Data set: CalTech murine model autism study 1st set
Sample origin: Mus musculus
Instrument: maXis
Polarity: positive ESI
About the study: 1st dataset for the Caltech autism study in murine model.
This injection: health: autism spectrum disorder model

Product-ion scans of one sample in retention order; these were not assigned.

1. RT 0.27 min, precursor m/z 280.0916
(86.0943,3)
(98.9127,3)
(104.1068,9)
(105.1101,3)
(112.8958,13)
(114.8894,5)
(158.9236,4)
(174.8966,3)
(180.9043,5)
(194.0289,5)
(195.9790,3)
(196.8770,12)
(205.9198,4)
(207.0120,26)
(212.8514,5)
(214.8202,3)
(219.0264,6)
(221.0201,73)
(222.0246,5)
(222.9894,3)
(245.9551,15)
(261.0701,3)
(280.0939,100)

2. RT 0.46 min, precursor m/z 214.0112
(107.0483,8)
(125.0683,10)
(136.9309,5)
(159.0150,7)
(162.0224,6)
(167.1221,13)
(168.1060,5)
(169.0606,8)
(170.0149,6)
(173.9881,6)
(187.0122,8)
(188.0199,15)
(188.9223,13)
(190.9506,13)
(193.0107,13)
(197.0204,10)
(197.0967,6)
(197.9465,6)
(204.1108,7)
(206.0481,11)
(207.0423,6)
(214.0107,100)

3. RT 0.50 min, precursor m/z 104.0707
(86.0554,20)
(104.0692,100)

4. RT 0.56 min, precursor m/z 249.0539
(86.0975,7)
(100.0193,15)
(102.0284,9)
(116.0176,12)
(118.0133,6)
(118.0899,9)
(123.0584,8)
(128.0147,10)
(131.0439,7)
(137.0184,6)
(144.0114,7)
(146.0284,19)
(150.0535,21)
(153.0346,6)
(156.0112,8)
(158.0467,7)
(162.0208,11)
(170.9722,8)
(182.0327,7)
(186.0172,10)
(203.0503,100)
(203.9458,6)
(204.1383,7)
(209.9830,6)
(215.0641,8)
(226.9103,6)
(238.9901,6)
(249.0539,89)

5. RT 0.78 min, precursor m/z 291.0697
(76.0414,5)
(116.9896,7)
(132.0079,7)
(132.9615,7)
(138.0644,4)
(158.9919,5)
(159.0278,100)
(160.0283,5)
(173.1257,5)
(174.0497,4)
(185.0922,6)
(188.9229,5)
(191.9665,6)
(249.0363,11)
(251.0698,4)
(276.0846,7)
(289.1364,6)

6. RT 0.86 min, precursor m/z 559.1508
(137.0489,13)
(138.0483,6)
(159.0284,39)
(185.0381,5)
(193.0023,4)
(208.9743,6)
(224.0385,15)
(252.0504,7)
(269.0873,5)
(290.0647,5)
(291.0707,100)
(292.0712,8)
(298.0641,4)
(327.0042,7)
(329.0380,8)
(422.0952,11)
(428.0838,4)
(557.1214,23)

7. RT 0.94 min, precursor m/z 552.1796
(135.0301,4)
(137.0453,11)
(152.0569,100)
(153.0582,12)
(211.0145,7)
(224.0352,4)
(284.0500,6)
(284.0988,54)
(311.0311,4)
(329.0454,7)
(422.0977,9)

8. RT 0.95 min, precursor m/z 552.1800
(137.0459,15)
(152.0563,100)
(153.0590,5)
(284.0990,57)
(356.0827,10)

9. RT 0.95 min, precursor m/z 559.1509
(137.0455,17)
(159.0264,55)
(174.9915,5)
(211.0190,4)
(224.0405,15)
(225.0433,4)
(269.0835,4)
(291.0705,100)
(292.0730,16)
(293.0732,5)
(311.0282,6)
(329.0446,15)
(345.0113,5)
(356.0829,17)
(422.0980,8)
(557.1141,4)
(559.1429,8)

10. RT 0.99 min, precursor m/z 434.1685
(137.0461,100)
(138.0479,11)
(269.0901,11)

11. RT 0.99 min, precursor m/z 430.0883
(137.0468,100)
(192.9806,9)
(208.9785,22)
(209.9768,4)
(232.0260,26)
(250.9845,10)
(253.0254,4)
(268.3010,5)
(269.0890,26)
(298.0442,22)
(300.0561,5)
(326.9981,24)
(345.0166,13)
(364.0683,4)
(383.0286,4)
(386.1007,5)
(428.3149,4)

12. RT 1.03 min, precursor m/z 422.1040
(136.0475,4)
(137.0459,82)
(159.0307,4)
(174.9937,12)
(193.0018,10)
(194.0189,4)
(208.9789,7)
(222.0415,5)
(223.9688,6)
(223.9890,4)
(224.0389,100)
(229.0234,8)
(230.0297,5)
(250.9803,7)
(263.1099,4)
(289.0670,5)
(290.0596,39)
(290.1083,6)
(291.0739,5)
(308.0879,6)
(311.0322,16)
(312.9517,4)
(329.0417,42)
(330.0477,4)
(356.0805,25)

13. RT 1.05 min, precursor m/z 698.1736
(137.0457,100)
(138.0499,8)
(152.0598,8)
(206.9794,7)
(208.9753,13)
(231.0321,7)
(232.0248,12)
(269.0861,35)
(270.0931,8)
(311.0307,7)
(327.0041,39)
(328.0024,12)
(329.0338,9)
(343.0159,7)
(345.0154,23)
(366.0914,7)
(430.1008,23)
(431.0833,7)
(459.0479,24)
(460.0316,11)
(476.0945,12)
(477.0575,7)
(523.1352,9)
(563.6669,7)
(564.1279,14)
(591.0732,7)
(591.1129,9)
(695.3689,8)

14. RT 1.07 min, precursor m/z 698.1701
(137.0454,100)
(208.9795,7)
(209.9810,4)
(232.0214,8)
(232.0466,7)
(250.9866,5)
(269.0892,18)
(298.0533,4)
(298.0803,4)
(311.0300,11)
(323.0011,9)
(327.0048,37)
(328.0033,4)
(329.0545,6)
(345.0115,14)
(376.3426,4)
(383.0331,5)
(430.0840,17)
(459.0460,9)
(476.1037,5)
(538.1725,5)
(564.1390,16)
(564.6327,7)
(583.0940,4)
(591.0825,13)
(604.0805,4)

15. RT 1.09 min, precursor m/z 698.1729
(137.0459,100)
(138.9661,4)
(232.0256,8)
(269.0888,28)
(270.0960,4)
(284.0913,4)
(311.0325,9)
(323.0156,5)
(327.0047,21)
(328.0086,8)
(345.0194,10)
(346.0085,6)
(364.0705,11)
(383.0212,4)
(430.0905,21)
(459.0454,4)
(563.5682,4)
(564.1234,9)
(564.1605,5)
(564.6423,7)
(590.0817,5)
(591.0817,13)
(592.0995,7)
(622.0260,5)

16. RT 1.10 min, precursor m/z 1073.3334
(137.0460,100)
(138.0483,11)
(269.0886,75)
(270.0913,11)
(537.1680,83)
(538.1733,14)
(539.1746,5)

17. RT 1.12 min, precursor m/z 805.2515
(137.0457,100)
(138.0489,8)
(269.0870,59)
(270.0870,4)
(537.1642,18)
(538.1750,7)

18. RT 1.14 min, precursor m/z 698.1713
(118.1448,4)
(135.0296,6)
(137.0460,100)
(232.0209,8)
(269.0858,30)
(270.0884,7)
(326.0381,6)
(327.0027,51)
(329.0129,5)
(329.0361,4)
(330.0406,4)
(345.0155,20)
(430.0883,14)
(430.1298,5)
(431.0871,7)
(459.0438,12)
(477.0582,7)
(563.6505,6)
(564.1285,17)
(564.5993,5)
(591.0878,15)
(592.0890,7)

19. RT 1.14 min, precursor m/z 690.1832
(133.0515,5)
(137.0459,40)
(138.0492,4)
(216.9903,4)
(224.0396,81)
(225.0356,4)
(269.0880,7)
(290.0601,25)
(291.0606,4)
(292.0623,4)
(311.0304,16)
(329.0432,22)
(330.0406,7)
(356.0733,6)
(422.1038,100)
(423.1038,14)
(556.1469,20)
(556.6470,16)
(557.1489,4)

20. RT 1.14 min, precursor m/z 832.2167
(137.0454,100)
(152.0577,20)
(208.9747,9)
(232.0222,10)
(234.0411,6)
(269.0870,58)
(284.0992,7)
(291.0680,6)
(292.9961,6)
(298.0424,10)
(311.0405,7)
(323.0057,11)
(326.0381,8)
(327.0045,25)
(329.0410,8)
(345.0142,11)
(364.0821,10)
(430.1045,16)
(459.0491,11)
(523.5411,6)
(537.1664,17)
(556.1412,9)
(560.1426,8)
(563.6443,34)
(564.1324,57)
(564.6322,19)
(565.1324,11)
(591.0863,24)

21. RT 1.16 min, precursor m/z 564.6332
(137.0459,100)
(152.0569,8)
(208.9780,10)
(232.0259,7)
(269.0860,6)
(298.0449,11)
(327.0021,50)
(327.9916,7)
(343.0155,5)
(344.0562,4)
(345.0130,23)
(346.0137,6)
(347.0086,5)
(364.0663,24)
(430.0960,16)
(459.0459,13)
(477.0546,5)

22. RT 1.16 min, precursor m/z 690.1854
(137.0476,32)
(174.9996,7)
(224.0381,80)
(290.0599,22)
(311.0348,6)
(312.0327,4)
(329.0450,42)
(347.0555,6)
(422.1027,100)
(422.8475,4)
(423.1098,7)
(461.0860,6)
(556.1431,42)
(556.6459,16)
(557.1404,5)
(622.0243,4)
(635.4953,5)

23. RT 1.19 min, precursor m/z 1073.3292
(137.0459,100)
(138.0482,7)
(269.0886,64)
(270.0913,7)
(537.1698,88)
(538.1711,20)

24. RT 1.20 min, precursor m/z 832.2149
(133.0576,5)
(137.0455,100)
(138.0494,6)
(152.0560,24)
(232.0202,10)
(269.0868,23)
(270.0897,5)
(284.1016,13)
(298.0464,8)
(306.0780,5)
(323.0090,13)
(326.9991,31)
(344.0539,10)
(345.0152,15)
(360.0273,5)
(371.0839,5)
(459.0422,33)
(460.0487,5)
(476.0959,6)
(477.0493,7)
(537.1689,6)
(556.1384,9)
(560.1546,5)
(561.9222,7)
(564.1337,20)
(564.6313,18)
(565.1433,11)
(591.0890,29)

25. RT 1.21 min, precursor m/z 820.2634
(137.0437,15)
(152.0565,100)
(153.0586,5)
(224.0414,14)
(269.0904,10)
(284.0982,88)
(285.1022,17)
(290.0595,10)
(356.0742,4)
(422.1018,13)
(552.1762,23)
(553.1893,9)
(556.1426,12)
(556.6589,4)
(557.1331,5)

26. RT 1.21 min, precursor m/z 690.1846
(137.0437,27)
(138.0495,17)
(174.0246,7)
(174.9914,25)
(193.0049,13)
(215.9891,8)
(224.0401,100)
(225.0377,8)
(269.0883,6)
(290.0606,25)
(307.9849,7)
(311.0395,20)
(311.0666,7)
(325.0667,6)
(329.0408,64)
(344.0590,6)
(356.0841,21)
(414.1222,7)
(421.0203,9)
(422.1041,99)
(423.1053,10)
(459.0503,6)
(461.0868,8)
(536.5922,6)
(556.1418,28)
(556.6406,30)
(558.6700,8)
(591.5111,8)

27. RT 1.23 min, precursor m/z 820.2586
(137.0457,11)
(152.0569,100)
(153.0558,10)
(270.0963,13)
(284.0992,63)
(286.1057,5)
(290.0651,5)
(326.9969,4)
(329.0028,4)
(329.0510,5)
(338.9528,5)
(344.0224,5)
(365.0607,6)
(373.1244,6)
(409.9951,4)
(464.0955,6)
(508.8786,5)
(537.0756,5)
(537.1761,5)
(552.0601,7)
(552.2025,6)
(553.1812,7)
(554.1925,4)
(556.1613,5)
(557.2554,4)
(563.6531,4)

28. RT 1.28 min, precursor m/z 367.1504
(97.0294,11)
(144.0841,9)
(146.0981,9)
(154.0736,9)
(156.0828,48)
(168.0803,19)
(170.0630,23)
(182.0581,21)
(183.0914,13)
(184.0771,24)
(202.0871,27)
(212.0679,12)
(228.0668,13)
(229.0993,18)
(230.0790,57)
(231.0802,24)
(240.0649,9)
(247.1092,30)
(254.0752,11)
(271.0697,12)
(274.0990,11)
(276.1250,9)
(276.1544,9)
(314.1169,14)
(332.1134,32)
(343.9460,10)
(349.1414,11)
(367.1504,100)

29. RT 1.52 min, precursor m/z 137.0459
(91.0544,10)
(118.9429,6)
(137.0462,100)

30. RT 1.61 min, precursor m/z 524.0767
(136.0616,100)
(177.0305,7)
(178.0141,7)
(218.1111,8)
(220.0252,10)
(222.0378,12)
(231.0429,12)
(299.9620,7)
(309.0915,8)
(347.0184,8)
(348.0760,15)
(388.1472,7)
(398.0662,8)
(413.1002,9)
(428.0297,14)
(428.0550,18)
(431.2272,8)
(432.1283,7)
(452.0786,7)
(465.2342,8)
(472.2604,8)
(481.9593,17)
(491.1561,7)
(507.4936,7)
(508.0114,8)
(515.2544,7)
(522.2554,10)
(524.0767,46)

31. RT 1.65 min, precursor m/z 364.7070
(84.0455,7)
(86.0582,4)
(86.0984,5)
(114.0593,5)
(118.0927,5)
(129.1027,8)
(131.0747,4)
(136.0595,5)
(136.0777,4)
(141.0631,4)
(156.1278,4)
(179.1106,4)
(185.1008,5)
(191.1236,3)
(219.1328,4)
(233.1328,3)
(239.1494,6)
(250.0990,4)
(308.1770,5)
(316.1919,4)
(354.2073,5)
(354.8754,4)
(355.7072,7)
(356.2037,5)
(357.1998,4)
(359.1849,4)
(363.1709,4)
(364.7069,100)

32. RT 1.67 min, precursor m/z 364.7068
(86.0970,13)
(97.0310,10)
(115.0867,13)
(116.0717,10)
(129.1033,23)
(131.0779,10)
(133.0601,16)
(136.0661,16)
(187.0691,12)
(187.1047,10)
(201.1275,14)
(204.0851,12)
(222.0838,26)
(244.1314,12)
(250.0916,15)
(250.1556,11)
(278.1713,16)
(283.8936,14)
(308.1883,11)
(332.1845,15)
(349.7173,10)
(352.1948,17)
(353.6512,11)
(358.6709,10)
(361.9396,14)
(362.7118,21)
(363.1656,15)
(364.7107,100)

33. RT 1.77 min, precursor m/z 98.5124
(87.0038,100)
(95.0123,38)

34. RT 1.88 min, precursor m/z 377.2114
(86.0952,83)
(90.0543,32)
(116.0720,42)
(120.0817,31)
(129.1036,73)
(130.0873,32)
(136.0805,65)
(179.0452,42)
(191.0828,32)
(191.1046,37)
(213.1481,80)
(216.1360,38)
(235.1434,56)
(237.1415,45)
(272.1679,79)
(278.2076,30)
(302.2037,44)
(309.6961,35)
(323.1745,39)
(332.6926,37)
(340.1988,43)
(342.6819,100)
(365.2000,37)
(368.2230,44)
(368.7111,37)
(369.0068,38)
(371.1767,31)
(377.2138,41)

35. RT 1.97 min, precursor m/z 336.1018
(86.1018,10)
(116.0728,9)
(136.0700,10)
(137.0837,9)
(141.1007,23)
(143.0254,9)
(144.0854,17)
(146.0610,20)
(148.0762,40)
(149.0840,14)
(159.0990,14)
(169.0948,14)
(174.0793,24)
(175.0822,12)
(185.0764,12)
(187.1057,18)
(188.0704,80)
(189.0329,54)
(190.0329,66)
(200.0982,11)
(203.0486,11)
(205.1009,26)
(206.1013,18)
(225.1031,11)
(263.1389,19)
(334.1444,22)
(334.1746,20)
(336.1038,100)

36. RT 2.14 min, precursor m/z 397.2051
(86.0974,14)
(120.0816,100)
(121.9917,8)
(133.1037,9)
(136.0613,11)
(142.0661,11)
(159.0909,14)
(162.0771,9)
(170.0600,8)
(185.0203,11)
(194.1282,8)
(210.0485,9)
(217.0972,13)
(228.1532,13)
(229.1590,9)
(263.0979,18)
(284.1494,11)
(287.1385,10)
(298.1519,12)
(304.1676,8)
(306.7990,8)
(326.1471,17)
(330.8350,8)
(333.1355,8)
(357.2430,10)
(374.1877,10)
(395.0600,13)
(397.2007,75)

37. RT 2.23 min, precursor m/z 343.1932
(86.0976,100)
(88.0377,15)
(89.0370,8)
(95.0832,8)
(122.0275,7)
(126.1034,9)
(128.0528,7)
(132.0087,20)
(134.0443,95)
(155.9784,7)
(163.0738,16)
(165.0916,7)
(179.0939,7)
(183.1287,14)
(183.1525,23)
(201.1204,10)
(211.1440,11)
(212.1480,7)
(220.1331,10)
(229.1232,25)
(230.1192,7)
(239.0496,9)
(263.1654,12)
(274.1065,8)
(281.2510,7)
(308.1002,9)
(334.1861,8)
(341.2070,9)

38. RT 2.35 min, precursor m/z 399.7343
(86.0556,8)
(86.0972,100)
(87.0990,8)
(106.0280,8)
(117.0665,8)
(134.0447,78)
(136.0593,8)
(156.1049,9)
(162.0259,11)
(170.0899,10)
(179.0529,8)
(183.1162,8)
(199.1818,25)
(201.1261,14)
(203.1271,9)
(215.1367,9)
(227.1744,21)
(247.1270,12)
(259.1449,8)
(265.0031,10)
(275.8798,11)
(277.1776,10)
(319.2203,12)
(333.2238,14)
(342.1989,92)
(343.2081,11)
(344.1810,20)
(380.0944,8)

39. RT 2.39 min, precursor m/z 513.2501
(86.0968,100)
(88.0429,17)
(101.0759,18)
(102.0579,22)
(120.0824,67)
(129.1043,62)
(136.0809,32)
(146.0636,54)
(169.1071,26)
(174.0591,17)
(175.1169,23)
(181.1023,19)
(237.1322,29)
(274.1549,22)
(303.1063,30)
(311.1718,18)
(376.1800,27)
(414.1763,27)
(417.7176,27)
(418.2239,19)
(426.7139,20)
(450.1673,22)
(454.2464,18)
(460.2303,24)
(468.7175,16)
(477.2513,16)
(479.2497,20)
(487.2673,17)

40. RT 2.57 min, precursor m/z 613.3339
(84.0458,12)
(86.0979,19)
(102.0537,30)
(120.0778,23)
(130.0892,15)
(136.0732,26)
(187.0641,12)
(187.1431,17)
(188.0687,12)
(199.0655,18)
(201.1204,21)
(226.1227,12)
(233.1328,13)
(242.1840,13)
(272.1656,25)
(297.1768,12)
(298.1391,16)
(312.6770,13)
(325.1980,20)
(351.9907,13)
(399.2775,15)
(483.7471,14)
(494.9521,12)
(526.2634,15)
(577.3228,17)
(601.1973,12)
(611.3306,17)
(613.3329,100)

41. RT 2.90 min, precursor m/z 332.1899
(106.0854,8)
(125.0562,10)
(131.0829,7)
(132.0118,18)
(143.0837,8)
(159.0765,7)
(169.1086,8)
(177.0972,8)
(177.1644,8)
(185.9439,7)
(187.0825,11)
(193.1218,8)
(198.0670,7)
(201.1283,7)
(204.0862,8)
(211.0590,8)
(219.0188,9)
(239.1475,8)
(239.1802,7)
(241.0280,9)
(263.1815,11)
(281.2063,7)
(286.1807,12)
(289.0077,11)
(291.1943,9)
(299.2092,26)
(317.2155,50)
(332.1896,100)

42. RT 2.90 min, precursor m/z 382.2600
(95.0880,5)
(121.1046,7)
(135.1190,6)
(138.0558,10)
(144.1066,5)
(151.0747,7)
(154.0600,7)
(162.1374,9)
(192.0774,5)
(218.9464,7)
(232.1182,49)
(233.1253,7)
(234.0588,6)
(240.9453,7)
(255.1786,5)
(272.1109,4)
(280.0414,7)
(289.2213,8)
(312.0974,7)
(327.1984,4)
(338.2128,4)
(380.4476,3)
(382.2580,100)

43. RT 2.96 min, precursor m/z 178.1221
(91.0554,8)
(117.0650,11)
(119.0273,7)
(120.0559,11)
(138.9492,11)
(148.9606,13)
(155.9756,7)
(168.0991,10)
(170.1566,13)
(175.0800,12)
(178.1236,100)

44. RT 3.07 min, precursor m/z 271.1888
(84.0098,4)
(117.0708,6)
(137.0429,3)
(142.9633,4)
(147.0767,4)
(164.1507,3)
(167.0841,3)
(168.1108,4)
(175.0623,8)
(178.0407,6)
(188.9270,6)
(195.1369,6)
(196.1429,4)
(202.0128,5)
(206.8773,4)
(207.1174,5)
(229.0147,4)
(231.0543,5)
(233.0397,4)
(235.1719,10)
(251.2008,4)
(252.2040,7)
(255.1262,6)
(255.1564,53)
(271.1901,100)

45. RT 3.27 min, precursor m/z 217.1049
(143.9815,7)
(150.9767,12)
(151.9411,9)
(170.1049,8)
(170.9890,16)
(193.0006,6)
(194.9035,10)
(205.1760,11)
(217.1034,100)

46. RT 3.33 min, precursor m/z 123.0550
(106.0285,5)
(123.0555,100)

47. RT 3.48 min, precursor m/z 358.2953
(85.0281,44)
(137.0428,8)
(137.0674,9)
(143.0001,8)
(157.0502,9)
(163.0394,10)
(163.0789,8)
(164.9919,11)
(197.1934,12)
(205.9805,11)
(227.1753,6)
(242.9979,6)
(253.9364,9)
(257.0050,7)
(258.9204,7)
(276.0480,9)
(279.1788,7)
(293.0326,11)
(299.2236,8)
(300.6802,9)
(300.7550,7)
(305.1398,8)
(314.8520,7)
(314.9221,7)
(323.1962,8)
(334.9867,7)
(347.0190,8)
(358.2950,100)

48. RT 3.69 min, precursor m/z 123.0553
(97.0257,13)
(123.0544,100)

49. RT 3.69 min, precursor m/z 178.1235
(135.9298,8)
(136.9292,9)
(150.0388,10)
(154.9441,11)
(155.0712,11)
(163.9907,10)
(178.1240,100)

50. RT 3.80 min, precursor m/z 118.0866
(106.0219,10)
(118.0874,100)

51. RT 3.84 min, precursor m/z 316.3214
(81.0662,7)
(91.1035,7)
(102.0904,6)
(106.0859,21)
(135.0006,5)
(149.0629,3)
(150.0375,6)
(174.1110,3)
(175.0263,5)
(175.1428,5)
(200.0312,6)
(202.9419,4)
(226.8945,5)
(229.0036,5)
(259.0520,5)
(259.1608,3)
(277.1265,5)
(279.1537,7)
(281.2441,6)
(290.1949,2)
(295.8639,5)
(296.0548,4)
(296.2955,8)
(311.7106,5)
(316.3239,100)
